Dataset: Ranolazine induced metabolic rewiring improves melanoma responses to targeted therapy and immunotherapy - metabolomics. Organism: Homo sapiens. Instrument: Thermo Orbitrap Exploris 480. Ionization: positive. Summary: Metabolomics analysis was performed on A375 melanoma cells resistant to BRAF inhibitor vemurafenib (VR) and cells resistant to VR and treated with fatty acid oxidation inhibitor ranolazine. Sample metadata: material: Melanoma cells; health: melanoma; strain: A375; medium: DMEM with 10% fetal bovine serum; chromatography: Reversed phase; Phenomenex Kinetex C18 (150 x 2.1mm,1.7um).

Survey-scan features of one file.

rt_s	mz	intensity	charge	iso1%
120	327.180	1.1e5	-	-
120	749.589	1.0e5	-	-
120	239.128	9.8e4	-	-
120	462.343	9.0e4	-	-
120	769.592	8.4e4	-	-
120	253.144	8.2e4	-	-
120	430.748	8.0e4	-	-
120	285.170	7.5e4	-	-
120	135.081	7.4e4	-	-
120	693.563	7.0e4	-	-
120	111.968	6.6e4	-	-
120	180.990	6.4e4	-	-
120	407.756	6.9e5	2	52
120	254.248	5.2e5	1	17
120	334.295	3.4e5	-	-
120	130.522	3.3e5	-	-
120	199.130	3.2e5	-	-
120	151.112	3.1e5	-	-
120	420.764	2.5e5	2	56
120	502.293	2.4e5	1	30
120	244.264	2.2e5	-	-
120	99.014	1.9e5	-	-
120	243.157	1.9e5	-	-
120	526.293	1.8e5	-	-
120	297.167	1.5e5	-	-
120	221.175	1.4e5	-	-
120	415.261	1.4e5	-	-
120	177.148	1.1e5	-	-
120	253.216	1.1e5	-	-
120	301.201	1.1e5	-	-
120	732.546	9.6e4	-	-
120	793.558	9.6e4	-	-
120	790.559	9.0e4	-	-
120	163.991	8.9e4	-	-
120	199.133	8.7e4	-	-
120	749.532	8.5e4	-	-
120	399.740	8.3e4	-	-
120	267.159	7.6e4	-	-
120	717.526	7.5e4	-	-
120	253.180	7.5e4	-	-
120	760.631	7.3e4	-	-
120	183.022	7.0e4	-	-
120	436.355	6.9e4	-	-
120	386.732	6.3e4	-	-
120	820.585	6.3e4	-	-
120	774.543	6.1e4	-	-
120	403.250	5.8e4	-	-
120	179.064	5.5e4	-	-
120	788.546	5.3e4	-	-
120	118.528	2.6e5	-	-
120	141.091	2.2e5	-	-
120	304.285	1.6e5	-	-
120	269.102	1.4e5	-	-
120	315.178	1.4e5	-	-
120	382.280	1.2e5	-	-
120	281.247	1.0e5	-	-
120	720.550	8.8e4	-	-
120	371.316	8.7e4	-	-
120	257.175	8.5e4	-	-
120	801.620	8.0e4	-	-
120	760.541	7.7e4	-	-
120	597.379	7.5e4	-	-
120	139.112	6.7e4	-	-
120	796.580	6.5e4	-	-
120	283.190	6.2e4	-	-
120	753.525	4.7e4	-	-
120	87.092	1.6e5	-	-
120	293.196	1.3e5	-	-
120	411.740	1.1e5	-	-
120	838.631	6.4e4	-	-
121	370.355	1.5e5	-	-
121	152.995	1.1e5	-	-
121	258.170	8.7e4	-	-
121	288.290	3.8e5	-	-
121	459.074	3.4e5	-	-
121	280.263	3.4e5	-	-
121	228.551	3.0e5	-	-
121	200.237	2.3e5	-	-
121	528.309	1.8e5	-	-
121	630.400	1.5e5	-	-
121	239.164	9.7e4	-	-
121	207.038	6.5e5	2	18
121	418.186	6.1e5	-	-
121	145.050	4.9e5	-	-
121	689.559	4.3e5	1	46
121	249.064	4.1e5	2	35
121	417.202	3.9e5	-	-
121	95.283	3.6e5	-	-
121	564.182	3.5e5	-	-
121	427.187	3.5e5	-	-
121	188.092	3.3e5	-	-
121	676.547	3.3e5	-	-
121	242.011	2.8e5	-	-
121	771.210	2.5e5	-	-
121	944.968	2.5e5	-	-
121	807.188	2.3e5	-	-
121	776.581	1.6e5	-	-
121	728.523	1.4e5	-	-
121	732.610	1.4e5	-	-
121	498.210	1.2e5	-	-
121	90.039	1.1e5	-	-
121	111.044	8.8e5	-	-
121	774.601	8.5e5	1	51
121	107.049	8.4e5	-	-
121	69.033	7.7e5	-	-
121	807.573	7.6e5	-	-
121	249.076	7.2e5	-	-
121	94.044	5.5e5	-	-
121	89.788	5.2e5	-	-
121	82.253	5.1e5	-	-
121	81.703	4.9e5	-	-
121	355.118	4.4e5	-	-
121	743.754	4.3e5	-	-
121	420.202	3.6e5	-	-
121	105.033	3.5e5	-	-
121	83.049	3.2e5	-	-
121	107.048	3.2e5	-	-
121	945.972	3.1e5	-	-
121	923.824	3.0e5	-	-
121	217.086	3.0e5	-	-
121	87.044	2.7e5	-	-
121	771.609	2.6e5	-	-
121	458.254	2.5e5	-	-
121	768.589	2.4e5	-	-
121	743.253	2.4e5	-	-
121	495.098	2.4e5	-	-
121	778.905	2.4e5	2	92
121	837.620	2.3e5	-	-
121	732.590	2.1e5	1	48
121	145.065	2.0e5	-	-
121	692.523	2.0e5	-	-
121	187.075	2.0e5	-	-
121	111.796	2.0e5	-	-
121	269.211	1.9e5	-	-
121	82.751	1.8e5	-	-
121	473.228	1.8e5	-	-
121	679.511	1.7e5	-	-
121	226.553	1.5e5	-	-
121	94.044	1.3e5	-	-
121	752.890	1.2e5	2	98
121	619.361	1.1e5	-	-
121	764.559	9.9e4	-	-
121	103.039	9.8e4	-	-
122	390.191	7.4e5	-	-
122	357.134	6.2e5	-	-
122	705.526	5.2e5	-	-
122	765.898	5.2e5	2	94
122	127.039	5.0e5	-	-
122	214.180	4.7e5	-	-
122	522.356	4.0e5	1	33
122	464.207	3.1e5	-	-
122	442.338	3.0e5	-	-
122	419.181	2.7e5	-	-
122	97.029	2.2e5	-	-
122	840.466	2.1e5	-	-
122	770.606	2.0e5	-	-
122	153.127	1.9e5	-	-
122	258.206	1.9e5	-	-
122	377.192	1.8e5	-	-
122	229.549	1.5e5	-	-
122	339.123	1.4e5	-	-
122	425.311	1.3e5	-	-
122	227.052	1.2e5	-	-
122	227.410	8.7e5	-	-
122	701.560	8.5e5	1	50
122	387.109	6.7e5	-	-
122	333.088	4.5e5	2	66
122	564.682	4.2e5	-	-
122	719.578	3.5e5	-	-
122	174.530	3.3e5	-	-
122	446.217	3.2e5	-	-
122	422.157	3.1e5	-	-
122	795.609	3.0e5	-	-
122	195.043	3.0e5	-	-
122	250.062	2.9e5	-	-
122	731.607	2.6e5	-	-
122	340.269	2.1e5	-	-
122	227.164	2.0e5	-	-
122	789.610	1.8e5	-	-
122	345.225	1.7e5	-	-
122	776.560	1.7e5	-	-
122	209.154	1.5e5	-	-
122	105.034	1.4e5	-	-
122	500.077	1.3e5	-	-
122	783.356	1.1e5	-	-
122	675.544	8.5e5	-	-
122	228.053	6.3e5	-	-
122	445.233	5.6e5	-	-
122	236.556	4.9e5	-	-
122	113.071	4.7e5	-	-
122	441.202	4.6e5	-	-
122	416.207	4.4e5	-	-
122	678.507	2.6e5	-	-
122	268.578	2.2e5	-	-
122	820.622	2.1e5	1	53
122	461.228	2.0e5	-	-
122	214.253	1.9e5	-	-
122	432.202	1.8e5	-	-
122	454.071	1.8e5	-	-
122	199.180	1.8e5	-	-
122	213.076	1.5e5	-	-
122	650.439	1.3e5	-	-
122	125.096	1.0e5	-	-
122	99.081	8.9e4	-	-
123	644.416	2.8e5	-	-
123	586.827	2.5e5	-	-
123	246.152	2.0e5	-	-
123	645.419	1.9e5	-	-
123	732.545	1.8e5	-	-
123	155.974	1.5e5	-	-
123	132.066	1.2e5	-	-
123	144.102	1.1e5	-	-
123	711.372	8.8e5	1	39
123	657.252	6.0e5	1	40
123	286.274	4.9e5	-	-
123	195.138	2.5e5	-	-
123	743.309	2.3e5	-	-
123	268.263	2.0e5	-	-
123	111.522	1.5e5	-	-
123	801.620	1.3e5	-	-
123	526.293	1.2e5	-	-
123	778.574	1.2e5	-	-
123	722.513	1.2e5	-	-
123	597.379	8.2e4	-	-
123	157.050	6.2e5	-	-
123	387.274	5.4e5	1	22
123	294.155	5.0e5	-	-
123	482.324	4.5e5	1	32
123	745.593	2.7e5	-	-
123	792.554	2.5e5	-	-
123	213.600	2.1e5	-	-
123	99.014	2.0e5	-	-
123	203.081	1.9e5	-	-
123	770.563	1.8e5	-	-
123	315.084	1.6e5	-	-
123	748.528	1.6e5	-	-
123	231.086	1.2e5	-	-
123	185.117	1.1e5	-	-
123	783.572	7.9e5	1	27
123	718.574	6.5e5	-	-
123	203.091	6.5e5	-	-
123	746.571	6.1e5	1	52
123	524.371	4.6e5	1	32
123	614.405	3.6e5	1	46
123	833.589	3.3e5	-	-
123	794.570	3.1e5	-	-
123	748.586	3.1e5	-	-
123	754.539	2.9e5	-	-
123	773.589	2.7e5	-	-
123	397.325	2.7e5	-	-
123	804.554	2.2e5	-	-
123	758.563	2.1e5	-	-
123	587.328	1.8e5	-	-
123	752.523	1.8e5	-	-
123	322.186	1.7e5	-	-
123	753.563	1.5e5	-	-
123	796.621	1.3e5	-	-
123	211.133	1.1e5	-	-
123	779.578	1.0e5	-	-
123	776.581	9.8e4	-	-
123	690.507	9.6e4	-	-
123	149.988	7.9e4	-	-
124	84.510	8.5e5	-	-
124	318.300	7.1e5	1	25
124	781.558	4.3e5	-	-
124	812.617	4.3e5	-	-
124	84.621	3.9e5	-	-
124	836.617	3.4e5	-	-
124	87.401	3.2e5	-	-
124	716.523	2.2e5	1	49
124	692.559	1.9e5	1	58
124	119.014	1.9e5	-	-
124	227.407	1.7e5	-	-
124	271.190	1.5e5	-	-
124	87.512	1.5e5	-	-
124	199.169	1.4e5	-	-
124	440.322	1.2e5	-	-
124	100.510	1.2e5	-	-
124	738.543	1.1e5	-	-
124	340.231	1.1e5	-	-
124	368.264	1.1e5	-	-
124	173.137	1.0e5	-	-
124	348.274	1.0e5	-	-
124	152.995	8.9e4	-	-
124	714.507	8.6e4	-	-
124	225.196	3.4e5	-	-
124	149.023	2.8e5	-	-
124	746.606	2.8e5	1	61
124	110.520	2.2e5	-	-
124	342.278	1.6e5	-	-
124	116.524	1.5e5	-	-
124	798.601	1.4e5	-	-
124	679.510	1.2e5	-	-
124	98.014	1.1e5	-	-
124	351.283	9.8e4	-	-
124	774.543	9.0e4	-	-
124	84.733	7.9e4	-	-
124	362.225	6.7e4	-	-
124	296.243	5.8e4	-	-
124	788.607	8.5e5	-	-
124	235.190	7.2e5	-	-
124	302.305	6.2e5	1	17
124	744.589	5.5e5	-	-
124	257.172	5.0e5	-	-
124	794.606	4.4e5	-	-
124	100.112	2.5e5	-	-
124	90.008	2.4e5	-	-
124	109.522	2.4e5	-	-
124	800.617	2.1e5	-	-
124	223.096	2.1e5	-	-
124	421.265	1.9e5	-	-
124	279.217	1.8e5	-	-
124	252.217	9.8e4	-	-
124	838.631	9.6e4	-	-
124	225.185	9.5e4	-	-
124	302.196	8.6e4	-	-
124	329.772	8.2e4	-	-
124	832.586	5.5e5	-	-
124	408.257	4.0e5	-	-
124	813.620	2.2e5	-	-
124	778.538	2.1e5	-	-
124	795.574	2.1e5	-	-
124	725.532	1.8e5	-	-
124	399.740	1.2e5	-	-
124	413.266	1.2e5	-	-
124	793.558	1.2e5	-	-
124	392.732	1.0e5	-	-
124	210.185	1.0e5	-	-
124	86.060	9.0e4	-	-
124	239.164	8.8e4	-	-
124	798.540	8.0e4	-	-
124	788.047	7.8e4	-	-
124	693.526	7.8e4	-	-
124	759.574	6.9e4	-	-
124	242.248	6.8e4	-	-
124	434.339	6.4e4	-	-
124	500.277	5.6e4	-	-
125	810.602	4.8e5	1	54
125	69.070	4.1e5	-	-
125	261.110	2.5e5	-	-
125	258.279	2.3e5	-	-
125	163.075	1.7e5	-	-
125	136.022	1.6e5	-	-
125	755.542	1.4e5	-	-
125	68.993	1.3e5	-	-
125	706.528	1.0e5	-	-
125	329.316	8.8e4	-	-
125	239.128	8.8e4	-	-
125	742.575	8.4e4	-	-
125	749.531	8.2e4	-	-
125	764.523	7.9e4	-	-
125	431.095	7.0e4	-	-
125	610.185	6.9e4	-	-
125	179.064	5.1e4	-	-
125	780.554	8.8e5	-	-
125	731.542	7.5e5	-	-
125	750.544	7.4e5	1	50
125	769.558	6.2e5	-	-
125	757.557	5.6e5	-	-
125	772.586	5.0e5	-	-
125	500.379	3.6e5	-	-
125	118.528	3.0e5	-	-
125	752.560	2.7e5	-	-
125	81.619	1.6e5	-	-
125	143.143	1.5e5	-	-
125	771.576	1.3e5	2	54
125	805.558	1.3e5	-	-
125	167.999	1.2e5	-	-
125	288.290	1.0e5	-	-
125	505.335	9.3e4	-	-
125	155.143	8.4e4	-	-
125	524.335	8.4e4	-	-
125	785.588	8.3e4	-	-
125	753.526	8.2e4	-	-
125	676.456	7.8e4	-	-
125	272.222	7.8e4	-	-
125	131.974	7.6e4	-	-
125	167.143	7.5e4	-	-
125	830.569	7.4e4	-	-
125	483.353	7.2e4	-	-
125	109.524	6.4e4	-	-
125	405.740	5.8e4	-	-
125	82.729	5.5e4	-	-
125	250.178	8.2e5	1	13
125	407.756	7.5e5	1	17
125	87.092	6.7e5	-	-
125	109.023	5.8e5	-	-
125	724.528	3.9e5	-	-
125	742.539	3.3e5	1	44
125	211.169	2.7e5	-	-
125	193.159	2.2e5	-	-
125	175.148	1.5e5	-	-
125	223.169	1.4e5	-	-
125	114.103	1.1e5	-	-
125	342.780	1.0e5	-	-
125	336.278	8.7e4	-	-
125	412.290	8.3e4	-	-
125	101.108	7.6e4	-	-
125	386.732	7.3e4	-	-
125	128.107	6.2e4	-	-
